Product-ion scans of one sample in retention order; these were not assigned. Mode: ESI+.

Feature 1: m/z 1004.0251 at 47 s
943.9916 100
944.9960 33
946.0241 7
449.4439 5
790.0145 5
946.1570 5
743.9338 4

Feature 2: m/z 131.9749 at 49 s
131.9734 100
113.9598 39

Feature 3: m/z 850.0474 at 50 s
808.0074 100
850.0407 43
359.9482 20
299.9274 16
227.9250 16
675.9788 16
809.0132 16
342.2002 14
695.9897 12
245.9380 11

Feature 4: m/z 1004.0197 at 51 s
943.9986 100
944.9960 35
84.0845 22
946.0051 8
794.9324 7
922.0129 6
846.7418 6
810.9970 6
729.8181 5
748.4434 5

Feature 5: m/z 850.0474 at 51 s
808.0003 100
850.0429 25
809.0054 20
543.9528 17
675.9872 13
299.9258 11
175.9876 9
359.9576 8
431.9410 8
225.9319 8

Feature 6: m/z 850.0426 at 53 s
808.0024 100
675.9757 32
809.0167 16
237.9783 16
245.9385 10
543.9673 10
339.9464 9
451.9455 9
513.0728 8
246.9306 8

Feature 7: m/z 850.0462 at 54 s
808.0065 100
850.0396 24
451.9508 14
543.9465 14
675.9739 14
808.9940 10
256.9654 9
208.9586 9
848.0244 8
523.9577 7

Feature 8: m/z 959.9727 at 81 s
959.9703 100
736.6185 17
956.1401 16
323.1393 14
872.0225 13
812.1479 13
659.3878 13
957.9448 12
649.3354 12
896.8578 11

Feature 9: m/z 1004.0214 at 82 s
943.9962 100
944.9890 37
286.9161 12
482.8228 8
631.1453 5
412.8931 4
500.6048 4
568.7226 4
718.9328 4
945.9941 4

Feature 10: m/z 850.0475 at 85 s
807.9963 100
808.9988 27
248.9141 15
675.9791 14
676.9902 14
543.9565 11
241.9532 9
693.9764 9
523.9437 9
451.9686 8

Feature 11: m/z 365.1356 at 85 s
365.1314 100
271.2336 10
345.0771 7
239.2239 5
338.1941 5

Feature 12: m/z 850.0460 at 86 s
808.0010 100
850.0439 60
809.0093 26
381.1003 9
299.9275 9
370.9705 8
675.9899 7
369.9770 7
543.9629 7
601.7411 7

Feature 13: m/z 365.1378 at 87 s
365.1389 100
341.1777 17
237.9270 11
307.1476 10
237.1091 7
363.2212 7
231.8582 7
301.1305 7
284.0194 6
346.8737 5

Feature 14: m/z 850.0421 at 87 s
807.9977 100
850.0529 40
319.9338 20
809.0095 18
675.9741 17
563.9780 12
523.9631 12
177.9872 12
359.9454 9
677.9835 8

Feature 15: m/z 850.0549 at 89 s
808.0082 100
850.0479 35
809.0071 23
675.9838 18
676.9791 11
288.0095 10
563.9659 8
521.0502 7
330.2099 7
583.9586 7

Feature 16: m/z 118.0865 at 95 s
118.0852 100
118.1229 22
117.0544 10

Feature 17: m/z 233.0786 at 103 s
233.0817 100
228.0405 21
215.0760 20
217.1437 12

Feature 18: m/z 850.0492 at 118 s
807.9993 100
850.0437 66
675.9871 23
808.9936 21
319.9306 15
655.9971 12
227.9270 12
175.9940 9
437.0923 9
236.9646 9

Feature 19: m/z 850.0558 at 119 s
807.9953 100
809.0059 31
850.0508 23
563.9641 16
329.2015 14
675.9752 11
695.9855 10
412.9207 10
339.9565 9
467.8798 9

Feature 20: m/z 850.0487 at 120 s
807.9988 100
850.0453 59
809.0035 37
411.9613 16
228.9180 14
676.0248 13
452.9345 13
337.9534 13
787.5294 12
675.9786 12

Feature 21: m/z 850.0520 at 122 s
808.0020 100
850.0416 37
809.0105 16
563.9670 15
543.9540 11
552.0324 10
164.9638 10
327.9902 9
228.9094 8
160.9948 8

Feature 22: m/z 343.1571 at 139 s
163.0732 100
327.2079 26
106.0400 23
287.1554 18
341.0787 16
291.0749 16
341.2602 12
327.1515 5

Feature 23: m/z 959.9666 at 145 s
959.9728 100
337.1013 25
356.8716 22
429.9670 20
419.0056 18
941.9993 17
921.9908 17
509.8966 16
884.1123 16
210.9859 15

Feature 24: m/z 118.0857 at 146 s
118.0853 100
109.0414 27

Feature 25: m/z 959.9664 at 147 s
959.9784 100
384.9506 28
955.7952 28
902.0096 24
389.1160 22
921.2661 21
957.9985 20
698.2218 20
328.1704 17
408.7001 17

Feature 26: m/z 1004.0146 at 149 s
944.0023 100
944.9874 18
372.8716 12
327.1736 11
132.9877 10
536.4095 9
546.5083 8
378.9993 7
632.3508 6
347.2156 6

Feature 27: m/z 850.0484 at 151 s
807.9995 100
850.0457 37
675.9811 23
277.9174 12
359.9552 12
339.2190 12
809.0170 12
635.8434 10
563.9628 10
695.9901 8

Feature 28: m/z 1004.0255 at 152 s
943.9936 100
944.9976 26
743.4604 10
83.0596 10
449.7675 9
300.1953 9
644.9990 8
901.9991 7
621.0387 6
945.8861 6

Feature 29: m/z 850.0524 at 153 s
807.9976 100
808.9944 19
675.9802 16
850.0400 16
319.9299 8
359.9366 8
293.1642 8
215.9739 7
431.9380 7
348.7992 6

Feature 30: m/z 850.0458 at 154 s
808.0021 100
850.0366 39
808.9976 36
675.9778 12
807.9186 11
635.9728 11
411.9461 8
319.9228 8
810.0385 8
245.9351 7

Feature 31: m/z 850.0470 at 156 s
808.0024 100
675.9742 13
227.9196 9
809.0345 9
656.0045 9
810.0327 8
465.3781 7
635.9631 7
322.7543 7
431.9511 7

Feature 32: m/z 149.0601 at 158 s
149.0569 100
143.0385 24
105.9631 21

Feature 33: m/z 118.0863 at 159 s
118.0888 100
99.9450 12
76.0468 6
76.2671 5
76.2468 4

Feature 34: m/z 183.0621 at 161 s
183.0632 100
159.9699 34
97.9894 7
141.9537 7
97.9685 5
177.9822 5
131.9694 3
178.0312 3

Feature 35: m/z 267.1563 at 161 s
267.1554 100
249.1126 37
209.1210 33
154.2034 22
125.0954 20
191.1823 15
212.9626 13
123.1195 11
249.1452 10
84.9617 5

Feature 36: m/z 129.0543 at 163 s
129.0533 100
101.0578 45

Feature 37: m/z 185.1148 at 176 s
185.1112 100
161.9778 12
145.1000 11
181.9817 8

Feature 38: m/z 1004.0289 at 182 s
943.9956 100
944.9677 20
886.3558 12
812.0103 12
205.0384 11
691.8712 9
455.1590 7
420.0241 7
455.9369 7
566.8641 6

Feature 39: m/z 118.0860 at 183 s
118.0857 100
117.1023 16
118.1306 14
118.0645 7

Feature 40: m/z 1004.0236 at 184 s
943.9926 100
83.0300 14
944.9940 14
233.0890 11
359.2287 9
944.8207 8
339.2083 8
560.9720 8
562.8553 8
761.3199 8

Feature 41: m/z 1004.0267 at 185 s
944.0014 100
944.9993 19
945.0316 18
946.0244 13
349.1018 12
774.4100 12
455.1866 11
297.1762 11
282.1458 10
245.9197 9

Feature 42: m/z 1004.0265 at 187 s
943.9935 100
944.9708 16
308.2453 14
273.0240 13
563.9828 13
251.1297 11
676.7535 10
316.9755 10
374.7564 9
301.9655 8

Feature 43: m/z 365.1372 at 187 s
365.1319 100
89.0599 8
223.1335 7
305.1316 7
135.0748 6
318.2053 6
363.1549 5
311.0753 4
191.0268 4
361.7791 3

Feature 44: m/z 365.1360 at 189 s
365.1354 100
317.1855 6
217.1073 5
319.1545 5
129.0555 5
83.0203 5
337.2110 5
341.2271 5
303.1550 4
307.1497 4

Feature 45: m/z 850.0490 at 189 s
808.0013 100
850.0474 43
809.0002 20
248.9220 9
543.9710 9
183.9510 8
543.9476 8
236.9681 7
810.0045 7
237.9438 7

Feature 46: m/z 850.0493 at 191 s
808.0024 100
850.0485 43
483.9644 11
563.9522 8
245.9411 8
233.9846 7
543.9716 7
695.9797 6
563.9789 6
338.0943 6

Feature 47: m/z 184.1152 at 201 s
184.1135 100
159.9680 62
161.0981 57
113.9636 40
117.9788 32
161.9964 29
161.9687 28
156.1376 25
157.1448 22
170.0549 20

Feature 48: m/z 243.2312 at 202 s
243.2278 100
97.1047 24
224.1317 21

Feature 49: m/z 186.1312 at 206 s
163.1166 100
186.1306 61
95.0186 39
163.9686 37
117.0919 34
181.9536 27
126.9530 26
167.0737 25
181.1201 23
182.1305 23

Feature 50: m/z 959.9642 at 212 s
959.9679 100
469.9219 20
349.9168 20
425.9866 20
689.9101 17
314.8855 17
498.4773 15
259.0987 14
958.0260 14
549.2098 12

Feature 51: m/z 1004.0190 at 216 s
944.0028 100
946.0003 15
944.9805 12
415.0426 10
297.1446 9
922.0227 8
339.2576 8
945.0196 7
771.9000 6
746.7316 6

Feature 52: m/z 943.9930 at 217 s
943.9979 100
265.0713 8
307.2537 7
624.0638 5
354.9979 5
688.8545 5
151.9414 5
345.2461 5
644.9164 4
285.0181 4

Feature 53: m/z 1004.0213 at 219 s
943.9880 100
945.0203 20
398.9977 19
945.0026 19
381.1040 17
442.8395 15
745.3793 14
826.9573 13
307.8277 13
617.0607 11

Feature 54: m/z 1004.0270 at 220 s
943.9936 100
944.9897 24
945.0434 16
364.0449 13
677.0959 9
594.3547 9
309.2321 9
717.6531 9
932.8160 8
922.0413 7

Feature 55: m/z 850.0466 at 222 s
808.0270 100
850.0435 78
809.0077 48
675.9775 34
319.9395 30
676.9796 25
342.9332 24
227.0023 20
274.8932 18
635.9718 18

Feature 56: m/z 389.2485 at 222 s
389.2500 100
311.1782 15
192.9769 12
218.9176 12
221.0525 11
247.1024 11
297.1817 10
322.1653 8
255.9970 7
268.9260 7

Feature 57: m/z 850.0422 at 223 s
808.0005 100
850.0353 31
808.9948 11
359.9437 10
319.9507 9
451.9637 8
324.9303 7
528.4205 7
349.1867 7
248.9242 7

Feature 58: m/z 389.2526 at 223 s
389.2525 100
149.0246 7
350.1783 6
241.0341 6
249.0507 6
369.1679 5
187.0972 5
329.2043 5
303.1893 4
303.0632 4

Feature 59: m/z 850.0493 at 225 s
808.0022 100
809.0035 39
850.0492 29
175.9877 11
810.0093 10
563.9651 8
233.0905 8
299.9362 7
348.9621 7
543.9727 7

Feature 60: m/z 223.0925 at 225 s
223.0941 100
197.1154 22
200.9672 11

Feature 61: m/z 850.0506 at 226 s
808.0042 100
850.0437 34
809.0216 18
235.9174 10
339.9391 10
246.9140 8
249.0564 8
340.9212 7
412.9241 7
256.9606 7

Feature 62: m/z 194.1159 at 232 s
138.0636 100

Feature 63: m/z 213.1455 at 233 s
213.1453 100
155.1071 10
194.1702 10
185.0516 10
172.9556 6

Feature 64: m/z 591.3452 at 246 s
278.1935 100
233.1324 25
179.0821 20
475.2783 20
256.9714 18
305.9897 16
315.1874 16
340.2248 15
191.0874 14
275.1638 14

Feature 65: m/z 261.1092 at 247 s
261.1106 100
214.2193 3

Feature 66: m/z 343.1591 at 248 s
163.0746 100
164.0786 26
184.9591 15
303.2335 14
105.0345 13

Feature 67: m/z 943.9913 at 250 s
943.9921 100
595.2150 11
697.2524 8
370.8442 7
453.1191 7
746.0713 5
940.9776 5
567.1373 5
431.2786 4
823.0958 4

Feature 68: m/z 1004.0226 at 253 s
943.9897 100
944.9731 33
115.0388 20
604.8823 11
237.1075 11
789.9727 11
420.9461 11
603.2937 11
946.0017 11
829.8488 10

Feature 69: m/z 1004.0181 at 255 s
944.0098 100
944.9757 37
244.8829 18
945.0191 17
946.0037 17
624.8804 16
337.1418 13
279.9227 13
289.1412 11
942.8821 11

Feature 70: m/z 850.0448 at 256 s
808.0017 100
850.0551 51
809.0009 35
675.9882 24
328.9662 14
299.9219 11
789.9927 11
236.9665 10
281.1599 10
583.9684 10

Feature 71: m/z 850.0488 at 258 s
808.0028 100
850.0504 49
583.9766 11
209.0777 9
281.1468 8
675.9955 8
809.0090 8
389.1054 7
451.9658 7
560.7031 7

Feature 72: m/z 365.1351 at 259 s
365.1379 100
363.1739 10
151.1524 8
91.0384 5
298.8336 5
279.0653 4
291.1434 4
331.1617 4
231.0474 3

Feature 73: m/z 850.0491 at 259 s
808.0109 100
850.0459 20
808.9960 19
451.9700 15
543.9548 15
675.9921 15
236.9570 12
379.0277 12
297.0260 10
228.9117 10

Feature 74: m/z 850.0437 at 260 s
808.0064 100
809.0169 23
543.9515 21
563.9726 15
245.9420 15
693.9832 12
177.0877 11
339.9416 11
227.9225 11
321.9270 11

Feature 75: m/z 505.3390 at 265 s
505.3357 100
164.9244 13
347.2652 11
337.1033 11
311.1837 9
440.1142 8
493.1091 8
442.9691 7
477.1172 7
394.1128 4

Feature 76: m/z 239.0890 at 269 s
178.1231 100
221.1164 80
95.0829 79
83.0848 72
111.1166 61
223.1377 28

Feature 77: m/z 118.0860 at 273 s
118.0862 100
118.0451 15

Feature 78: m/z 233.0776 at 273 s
233.0784 100
229.9936 19

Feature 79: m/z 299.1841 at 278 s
299.1808 100
205.1353 14
239.2309 14
184.9833 13
202.1103 12
85.1041 11
275.2595 9
237.2237 9
261.2632 7
263.1262 7

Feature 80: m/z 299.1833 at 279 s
221.2190 100
256.2397 96
297.2383 93
241.1386 85
239.2393 77
109.0997 75
153.1306 55
257.2487 55
100.1258 44

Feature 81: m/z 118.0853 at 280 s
118.0878 100
117.9982 16
117.0566 12

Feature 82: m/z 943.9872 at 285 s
943.9945 100
672.2451 6
434.8468 5
338.1594 5
391.0904 5
437.2959 5
593.2177 5
348.1611 5
455.2696 5
567.2155 4

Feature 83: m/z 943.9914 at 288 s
944.0045 100
434.0218 7
644.2961 5
166.0876 5
535.2734 5
659.3913 5
630.3321 5
736.0568 4
712.9160 4
839.1181 4

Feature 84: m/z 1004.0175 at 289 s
943.9874 100
944.9899 33
433.1001 14
809.0469 13
896.8438 10
907.9909 10
627.0709 9
749.6174 9
426.0749 8
574.9822 8

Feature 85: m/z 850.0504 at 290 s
808.0009 100
850.0592 41
675.9783 18
808.9954 16
245.9313 12
320.9197 10
721.0413 9
451.9700 9
259.9590 9
337.9320 9

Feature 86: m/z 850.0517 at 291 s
808.0003 100
808.9918 29
675.9866 22
850.0444 22
676.9753 13
299.9252 12
360.9552 12
417.9092 11
365.0640 11
235.9756 9

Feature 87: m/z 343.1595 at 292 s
163.0771 100
139.1119 17
164.0847 15
316.9242 12
105.0310 10
279.1810 9

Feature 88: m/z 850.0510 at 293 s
807.9961 100
850.0630 30
675.9689 20
319.9328 19
299.9295 14
543.9520 14
810.0167 14
808.9789 12
809.0089 12
352.2230 12

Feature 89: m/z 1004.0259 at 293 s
943.9894 100
944.9905 48
185.9557 19
671.9481 18
80.9437 16
732.2809 16
319.1191 15
422.0816 13
618.7657 11
814.5606 11

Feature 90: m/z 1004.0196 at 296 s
943.9908 100
944.9910 42
392.7440 20
337.1210 20
744.7797 17
652.0818 16
164.9248 16
267.8556 16
550.8398 15
268.0512 15

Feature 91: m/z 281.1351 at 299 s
281.1377 100
153.0879 21
181.1309 20
234.1377 19
265.1407 15
127.0778 13
211.0449 13
263.1373 11
279.1917 10
252.9458 10

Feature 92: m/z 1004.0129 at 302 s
943.9948 100
945.0016 15
611.0305 15
140.0625 12
621.8936 11
734.6619 10
940.8170 10
477.1284 10
394.9639 10
448.7151 9

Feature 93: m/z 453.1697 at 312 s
453.1682 100
247.0779 10
275.1657 10
325.1917 7

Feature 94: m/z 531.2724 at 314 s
119.0852 100
263.1302 22
531.2677 19
133.0628 13
397.1958 9
415.2119 7
307.1227 5
91.0545 5
411.1765 4
120.0863 4

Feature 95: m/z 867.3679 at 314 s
453.1688 100
454.1708 40
455.1687 14
437.2016 5

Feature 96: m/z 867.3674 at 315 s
453.1691 100
454.1673 32
455.1644 15
437.1932 12
463.0225 10
186.0424 9
281.1821 6
507.1520 6
580.0205 5
674.0866 5

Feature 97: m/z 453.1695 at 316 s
453.1678 100
199.0755 29
211.0964 27
409.0526 24
123.0800 20
279.0311 20
313.1996 17
267.1176 17
451.2993 14
334.8473 10

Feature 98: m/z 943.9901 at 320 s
943.9792 100
220.9189 17
913.4012 10
357.0565 10
405.1631 9
231.9895 8
595.1770 8
644.9431 7
730.9881 5
878.8825 5

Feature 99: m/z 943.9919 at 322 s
943.9905 100
191.1053 14
315.8663 11
707.3737 11
555.0253 10
558.0554 9
728.4285 9
236.1292 9
498.0845 9
559.5197 9

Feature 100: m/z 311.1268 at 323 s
105.0707 100
271.1337 100
271.2620 98
283.9166 97
109.0972 86
155.1025 81
309.1201 71
309.1604 71
183.1003 66
270.9590 59

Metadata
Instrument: maXis
Sample: run type: blank
Title: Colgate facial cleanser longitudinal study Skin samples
